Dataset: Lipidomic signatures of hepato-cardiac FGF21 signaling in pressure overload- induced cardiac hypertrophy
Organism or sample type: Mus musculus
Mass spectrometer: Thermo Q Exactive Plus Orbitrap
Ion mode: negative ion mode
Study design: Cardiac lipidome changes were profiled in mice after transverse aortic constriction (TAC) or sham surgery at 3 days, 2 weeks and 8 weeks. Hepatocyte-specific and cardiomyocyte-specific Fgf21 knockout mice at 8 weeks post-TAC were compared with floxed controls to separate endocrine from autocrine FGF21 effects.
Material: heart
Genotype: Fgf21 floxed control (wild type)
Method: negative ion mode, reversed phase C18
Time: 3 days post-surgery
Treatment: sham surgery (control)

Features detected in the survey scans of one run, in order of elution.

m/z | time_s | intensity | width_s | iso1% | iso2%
174.8279 | 1018 | 2.0e5 | 8 | - | -
236.8167 | 1018 | 1.5e5 | 7 | - | -
226.9087 | 1018 | 1.4e5 | 9 | - | -
213.9104 | 1018 | 1.3e5 | 14 | - | -
249.8919 | 1018 | 9.2e4 | 46 | - | -
326.8889 | 1018 | 6.4e4 | 32 | - | -
368.9999 | 1018 | 6.3e4 | 18 | - | -
287.8468 | 1018 | 1.1e5 | 28 | - | -
268.8758 | 1018 | 8.9e4 | 10 | - | -
213.8650 | 1018 | 8.3e4 | 8 | - | -
341.8850 | 1019 | 1.4e5 | 29 | - | -
221.8292 | 1019 | 1.4e5 | 76 | - | -
218.9881 | 1019 | 1.2e5 | 44 | - | -
157.8998 | 1019 | 1.2e5 | 42 | - | -
246.9999 | 1021 | 7.4e4 | 125 | - | -
918.8514 | 1022 | 6.4e4 | 3 | - | -
286.0107 | 1023 | 6.8e4 | 6 | - | -
315.0080 | 1023 | 6.4e4 | 149 | - | -
337.0300 | 1023 | 6.2e4 | 125 | - | -
401.8813 | 1024 | 1.9e5 | 67 | - | -
283.7818 | 1024 | 6.8e4 | 31 | - | -
222.9995 | 1026 | 6.6e4 | 105 | - | -
241.0104 | 1026 | 9.3e4 | 158 | - | -
358.9955 | 1027 | 7.7e4 | 174 | - | -
279.8721 | 1029 | 1.0e5 | 27 | - | -
206.9720 | 1029 | 7.7e4 | 108 | - | -
402.8815 | 1029 | 7.8e4 | 57 | - | -
932.8673 | 1032 | 1.4e5 | 4 | 60 | -
218.9881 | 1034 | 1.2e5 | 23 | - | -
164.8381 | 1034 | 7.1e4 | 9 | - | -
235.8198 | 1035 | 7.7e4 | 4 | - | -
253.7939 | 1036 | 1.2e5 | 11 | - | -
255.7910 | 1036 | 8.3e4 | 10 | - | -
294.9507 | 1036 | 7.8e4 | 7 | - | -
291.0077 | 1037 | 9.3e4 | 160 | - | -
180.9884 | 1040 | 8.4e4 | 165 | - | -
323.0140 | 1042 | 9.4e4 | 25 | - | -
276.9917 | 1044 | 7.1e4 | 124 | - | -
188.9972 | 1046 | 6.7e4 | 50 | - | -
273.0171 | 1047 | 6.6e4 | 147 | - | -
164.8383 | 1051 | 9.2e4 | 9 | - | -
245.9032 | 1052 | 1.2e5 | 74 | - | -
224.8810 | 1052 | 6.9e4 | 14 | - | -
308.9983 | 1053 | 7.5e4 | 138 | - | -
186.9979 | 1055 | 8.4e4 | 52 | - | -
218.9881 | 1057 | 1.2e5 | 32 | - | -
373.0110 | 1062 | 9.9e4 | 173 | - | -
286.0106 | 1065 | 7.6e4 | 4 | - | -
443.8238 | 1070 | 7.3e4 | 72 | - | -
259.0012 | 1073 | 1.0e5 | 126 | - | -
222.8840 | 1084 | 3.0e5 | 3 | - | -
286.0108 | 1084 | 6.6e4 | 4 | - | -
164.8383 | 1084 | 6.2e4 | 17 | - | -
218.9881 | 1088 | 1.1e5 | 28 | - | -
222.8839 | 1090 | 3.1e5 | 8 | - | -
164.8383 | 1093 | 7.7e4 | 4 | - | -
261.7753 | 1094 | 1.2e5 | 68 | - | -
263.7725 | 1094 | 1.1e5 | 57 | - | -
321.8147 | 1094 | 1.9e5 | 64 | - | -
319.8176 | 1094 | 1.8e5 | 64 | - | -
225.7980 | 1094 | 6.2e4 | 70 | - | -
160.8409 | 1095 | 7.4e4 | 38 | - | -
199.8503 | 1095 | 6.9e4 | 19 | - | -
1304.1318 | 1104 | 8.8e4 | 3 | - | -
201.8013 | 1105 | 2.0e5 | 57 | - | -
168.8352 | 1106 | 3.1e5 | 5 | - | -
155.8645 | 1106 | 2.5e5 | 45 | - | -
167.8333 | 1106 | 2.4e5 | 7 | - | -
191.8576 | 1106 | 2.1e5 | 5 | - | -
162.8413 | 1106 | 1.3e5 | 6 | - | -
164.8383 | 1106 | 1.2e5 | 7 | - | -
193.8529 | 1106 | 9.3e4 | 5 | - | -
217.9005 | 1106 | 8.9e4 | 4 | - | -
255.8223 | 1106 | 6.7e4 | 14 | - | -
257.8194 | 1106 | 6.2e4 | 8 | - | -
609.5585 | 1107 | 9.4e4 | 69 | 42 | -
633.5588 | 1107 | 6.6e4 | 53 | 46 | -
193.8148 | 1109 | 1.0e5 | 58 | - | -
323.8119 | 1110 | 6.9e4 | 51 | - | -
164.8383 | 1112 | 7.1e4 | 5 | - | -
286.0107 | 1113 | 7.7e4 | 8 | - | -
162.9977 | 1115 | 6.2e4 | 11 | - | -
379.2694 | 1116 | 8.6e4 | 90 | - | -
505.3333 | 1116 | 8.3e4 | 68 | - | -
326.1885 | 1117 | 1.3e5 | 58 | - | -
581.5274 | 1117 | 1.0e5 | 86 | - | -
164.8384 | 1117 | 9.0e4 | 8 | - | -
312.1728 | 1118 | 8.9e4 | 71 | - | -
180.8586 | 1118 | 7.9e4 | 42 | - | -
218.9881 | 1119 | 9.8e4 | 47 | - | -
207.1384 | 1122 | 1.5e5 | 121 | - | -
178.8578 | 1125 | 6.2e4 | 30 | - | -
459.3277 | 1126 | 8.3e4 | 78 | - | -
325.1810 | 1126 | 7.4e4 | 69 | - | -
286.0108 | 1127 | 1.5e5 | 3 | - | -
224.8811 | 1127 | 1.1e5 | 3 | - | -
288.0078 | 1127 | 1.0e5 | 2 | - | -
164.8384 | 1128 | 9.4e4 | 11 | - | -
297.1534 | 1128 | 1.8e5 | 77 | - | -
422.3287 | 1138 | 1.4e5 | 8 | - | -
450.3599 | 1138 | 7.3e4 | 6 | - | -
197.8514 | 1139 | 2.8e5 | 2 | - | -
195.8544 | 1139 | 2.6e5 | 2 | - | -
174.8280 | 1139 | 2.0e5 | 2 | - | -
187.9410 | 1139 | 1.8e5 | 13 | - | -
172.8309 | 1139 | 1.6e5 | 2 | - | -
174.8263 | 1139 | 1.1e5 | 2 | - | -
206.9720 | 1140 | 1.6e5 | 4 | - | -
226.9945 | 1141 | 9.1e4 | 174 | - | -
248.9606 | 1142 | 2.9e5 | 4 | - | -
316.9485 | 1142 | 2.4e5 | 4 | - | -
520.9109 | 1142 | 1.7e5 | 4 | - | -
384.9364 | 1142 | 1.7e5 | 4 | - | -
452.9236 | 1142 | 1.7e5 | 4 | - | -
588.8986 | 1142 | 1.6e5 | 4 | - | -
396.8918 | 1142 | 1.5e5 | 5 | - | -
329.9025 | 1142 | 1.1e5 | 10 | - | -
180.9722 | 1142 | 9.5e4 | 5 | - | -
170.9864 | 1142 | 9.1e4 | 12 | - | -
656.8863 | 1142 | 8.6e4 | 4 | - | -
328.9046 | 1142 | 7.4e4 | 8 | - | -
464.8791 | 1142 | 6.8e4 | 5 | - | -
601.8522 | 1142 | 6.5e4 | 5 | - | -
397.8896 | 1143 | 3.0e5 | 8 | - | -
465.8767 | 1143 | 7.0e4 | 6 | - | -
533.8642 | 1143 | 6.8e4 | 5 | - | -
261.9143 | 1143 | 9.0e4 | 21 | - | -
257.0054 | 1143 | 6.4e4 | 9 | - | -
193.9259 | 1144 | 2.6e5 | 5 | - | -
235.9259 | 1144 | 2.1e5 | 3 | - | -
226.9625 | 1144 | 9.8e4 | 10 | - | -
326.8884 | 1145 | 1.3e5 | 4 | - | -
356.9149 | 1145 | 1.3e5 | 7 | 25 | -
212.9102 | 1146 | 3.0e5 | 3 | - | -
326.8889 | 1147 | 2.8e5 | 10 | 22 | 7
222.8403 | 1147 | 2.0e5 | 13 | - | -
301.9559 | 1147 | 1.1e5 | 14 | 26 | -
157.8997 | 1147 | 9.6e4 | 17 | - | -
511.8665 | 1147 | 6.3e4 | 11 | - | -
545.8203 | 1147 | 6.2e4 | 13 | - | -
212.9101 | 1148 | 3.1e5 | 3 | - | -
401.8812 | 1149 | 2.4e5 | 12 | 33 | -
229.8612 | 1149 | 2.4e5 | 14 | - | -
260.8990 | 1149 | 1.7e5 | 17 | - | -
417.8764 | 1149 | 1.6e5 | 17 | - | -
242.9057 | 1149 | 1.5e5 | 25 | - | -
216.8455 | 1149 | 1.3e5 | 12 | - | -
183.8550 | 1149 | 9.6e4 | 12 | - | -
243.9135 | 1149 | 9.5e4 | 14 | - | -
283.7817 | 1149 | 6.5e4 | 14 | - | -
478.8303 | 1149 | 1.2e5 | 16 | - | -
201.8486 | 1149 | 9.9e4 | 20 | - | -
228.8534 | 1149 | 6.6e4 | 16 | - | -
280.9140 | 1151 | 2.0e5 | 3 | - | -
266.8619 | 1151 | 1.5e5 | 3 | - | -
198.8735 | 1151 | 1.0e5 | 3 | - | -
254.8618 | 1151 | 9.2e4 | 3 | - | -
212.9101 | 1153 | 2.6e5 | 7 | - | -
212.9101 | 1161 | 2.6e5 | 10 | - | -
218.9879 | 1162 | 9.4e4 | 4 | - | -
